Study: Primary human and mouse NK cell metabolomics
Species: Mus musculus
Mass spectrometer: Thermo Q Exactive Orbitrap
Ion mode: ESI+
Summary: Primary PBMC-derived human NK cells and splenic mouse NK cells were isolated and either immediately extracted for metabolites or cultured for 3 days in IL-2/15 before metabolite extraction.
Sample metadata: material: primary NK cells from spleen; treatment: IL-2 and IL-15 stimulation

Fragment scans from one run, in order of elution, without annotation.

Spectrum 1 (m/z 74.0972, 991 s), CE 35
74.0609(12) 74.0972(999)

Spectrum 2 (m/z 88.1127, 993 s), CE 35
58.3512(79) 59.1069(87) 59.7256(85) 70.0659(999) 88.1126(605)

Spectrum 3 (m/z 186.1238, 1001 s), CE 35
115.1237(21) 140.1192(29) 151.0385(20) 186.1242(999)

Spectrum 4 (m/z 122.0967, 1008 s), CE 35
79.0552(6) 107.0739(6) 122.0968(999)

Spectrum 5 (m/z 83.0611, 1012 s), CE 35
50.3201(70) 53.3092(66) 54.3863(79) 54.9923(77) 58.5739(70) 66.9636(78) 75.6012(84) 83.0610(999)

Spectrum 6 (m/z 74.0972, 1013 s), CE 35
74.0608(13) 74.0972(999)

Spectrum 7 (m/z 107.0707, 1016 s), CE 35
57.4865(762) 65.8015(835) 72.1486(917) 78.0913(999) 85.6830(896)

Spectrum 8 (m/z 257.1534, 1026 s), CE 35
90.0921(38) 212.0955(999)

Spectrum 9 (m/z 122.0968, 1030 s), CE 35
79.0549(9) 122.0969(999)

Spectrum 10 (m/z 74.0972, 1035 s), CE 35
74.0609(14) 74.0972(999)

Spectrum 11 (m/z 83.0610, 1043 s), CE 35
64.7771(85) 67.0499(72) 80.2995(77) 83.0611(999)

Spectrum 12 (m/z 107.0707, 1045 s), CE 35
55.4404(639) 55.6505(675) 59.3108(659) 61.8788(810) 83.2813(746) 91.0555(999)

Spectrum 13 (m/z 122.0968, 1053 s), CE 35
79.0550(12) 107.0730(8) 122.0969(999)

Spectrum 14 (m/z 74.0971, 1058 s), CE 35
74.0608(13) 74.0972(999)

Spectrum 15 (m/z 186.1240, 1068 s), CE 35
107.0864(28) 110.0606(38) 112.0049(22) 123.1168(23) 128.0701(25) 140.1185(54) 186.1241(999)

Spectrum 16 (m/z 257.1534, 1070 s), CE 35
212.0956(999)

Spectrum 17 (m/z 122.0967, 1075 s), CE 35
79.0550(6) 107.0735(6) 122.0969(999)

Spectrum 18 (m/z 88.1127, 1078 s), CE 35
54.0660(78) 70.0659(999) 88.1129(503)

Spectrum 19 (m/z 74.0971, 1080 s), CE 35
74.0608(19) 74.0972(999)

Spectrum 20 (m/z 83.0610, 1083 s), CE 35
56.4843(82) 62.8247(95) 69.0740(86) 83.0610(999)

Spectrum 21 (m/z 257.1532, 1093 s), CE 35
90.0921(41) 212.0956(999)

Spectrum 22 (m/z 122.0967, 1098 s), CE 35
79.0551(6) 107.0736(6) 122.0969(999)

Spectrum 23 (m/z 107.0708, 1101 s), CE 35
53.7244(636) 62.0697(673) 74.5051(649) 91.1299(999)

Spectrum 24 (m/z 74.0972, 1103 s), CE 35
74.0608(15) 74.0972(999)

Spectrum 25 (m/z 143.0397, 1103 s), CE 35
60.9873(40) 78.9979(53) 97.0083(181) 100.1129(65) 102.0136(171) 120.0241(999) 143.0400(50)

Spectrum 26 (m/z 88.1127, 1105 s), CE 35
70.0659(999) 76.9900(73) 88.1127(453)

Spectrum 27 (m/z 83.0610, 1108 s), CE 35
56.9637(76) 61.4181(78) 69.8553(86) 73.3048(102) 83.0611(999)

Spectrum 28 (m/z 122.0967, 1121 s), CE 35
79.0550(7) 122.0968(999)

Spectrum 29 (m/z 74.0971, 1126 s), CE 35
74.0608(11) 74.0972(999)

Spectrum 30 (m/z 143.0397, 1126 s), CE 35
60.9874(40) 72.0817(43) 78.9979(74) 97.0083(142) 100.1126(104) 102.0136(201) 120.0240(999) 143.0403(47)

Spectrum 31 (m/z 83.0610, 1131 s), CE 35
53.2433(58) 56.7096(66) 60.0310(69) 78.8317(81) 83.0610(999)

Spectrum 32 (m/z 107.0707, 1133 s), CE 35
80.4607(999) 92.1098(993)

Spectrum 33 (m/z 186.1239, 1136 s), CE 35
57.6453(17) 67.4513(20) 72.9249(16) 74.1846(16) 77.3449(16) 93.6704(17) 102.2842(18) 140.1187(31) 186.1243(999)

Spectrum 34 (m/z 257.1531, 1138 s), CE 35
212.0957(999)

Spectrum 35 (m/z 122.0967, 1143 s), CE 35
79.0550(10) 122.0968(999)

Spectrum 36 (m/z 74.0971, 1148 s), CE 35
74.0608(14) 74.0972(999)

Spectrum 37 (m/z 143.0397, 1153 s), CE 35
60.9874(59) 72.0818(42) 78.9980(75) 97.0080(131) 100.1128(85) 102.0137(175) 120.0240(999) 143.0401(40)

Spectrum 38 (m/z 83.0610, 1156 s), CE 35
52.4719(70) 59.5329(80) 62.6237(81) 70.5839(90) 70.8822(84) 73.1851(87) 76.7662(85) 83.0612(999)

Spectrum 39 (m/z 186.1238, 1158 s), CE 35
62.0011(15) 78.0943(15) 98.0968(18) 107.0858(30) 115.1228(19) 123.1174(19) 140.1188(23) 163.1832(19) 186.1241(999)

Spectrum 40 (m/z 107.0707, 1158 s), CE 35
58.8420(843) 60.3611(839) 68.1530(999) 100.7244(976) 105.0709(908)

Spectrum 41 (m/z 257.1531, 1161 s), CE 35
212.0956(999)

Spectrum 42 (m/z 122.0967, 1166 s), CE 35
79.0550(7) 122.0969(999)

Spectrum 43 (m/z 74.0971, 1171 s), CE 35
74.0607(13) 74.0971(999)

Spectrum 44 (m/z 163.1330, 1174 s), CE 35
57.4057(436) 61.3880(423) 73.0658(512) 73.5331(465) 89.0605(999) 135.5013(472)

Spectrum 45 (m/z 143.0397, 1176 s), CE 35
60.9875(50) 72.0818(37) 78.9980(73) 97.0083(132) 100.1129(73) 102.0136(210) 120.0240(999) 143.0405(34)

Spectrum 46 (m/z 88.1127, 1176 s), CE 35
52.9011(78) 70.0660(999) 88.1126(697)

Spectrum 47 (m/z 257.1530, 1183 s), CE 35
212.0955(999)

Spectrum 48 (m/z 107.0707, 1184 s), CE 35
72.7129(890) 78.2901(956) 91.0551(999) 97.3644(797)

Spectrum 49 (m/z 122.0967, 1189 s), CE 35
79.0554(10) 122.0969(999)

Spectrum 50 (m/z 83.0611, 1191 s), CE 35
51.9473(68) 55.9338(82) 65.0127(78) 68.0303(72) 83.0611(999)

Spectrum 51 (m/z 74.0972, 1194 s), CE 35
74.0608(16) 74.0972(999)
